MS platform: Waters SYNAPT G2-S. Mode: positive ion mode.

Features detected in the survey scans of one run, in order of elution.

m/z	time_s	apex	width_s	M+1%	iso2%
160.076	55	7.3e3	3	-	-
191.037	55	3.9e3	5	-	-
119.016	55	3.0e3	4	-	-
208.063	55	3.0e3	8	-	-
398.068	55	3.0e3	4	-	-
122.027	55	2.7e3	4	-	-
158.129	55	2.3e3	4	-	-
143.034	55	2.3e3	4	-	-
223.020	55	2.2e3	4	-	-
134.081	55	2.1e3	6	-	-
195.026	55	1.8e3	5	-	-
227.139	55	1.6e3	9	-	-
212.103	55	1.5e3	5	-	-
400.082	55	1.3e3	5	-	-
230.047	55	1.1e3	7	-	-
259.093	55	7.6e2	9	-	-
232.063	55	5.2e2	5	-	-
329.042	55	4.7e2	11	-	-
229.118	56	8.8e3	4	12	-
187.108	56	5.5e3	4	-	-
269.111	56	4.7e3	3	-	-
256.093	56	3.6e3	4	-	-
169.097	56	3.6e3	5	-	-
113.024	56	3.3e3	3	-	-
124.076	56	3.0e3	4	-	-
183.113	56	2.6e3	4	-	-
141.103	56	2.3e3	6	-	-
145.050	56	2.3e3	4	-	-
285.084	56	2.2e3	3	-	-
211.108	56	1.8e3	7	-	-
176.092	56	1.7e3	6	-	-
247.129	56	1.3e3	3	-	-
270.109	56	1.2e3	14	-	-
167.033	56	6.5e2	8	-	-
358.113	56	6.2e2	12	-	-
137.107	56	5.6e2	4	-	-
224.103	56	5.5e2	11	-	-
488.174	56	5.5e2	7	-	-
326.074	56	4.7e2	6	-	-
259.075	57	3.2e3	4	16	-
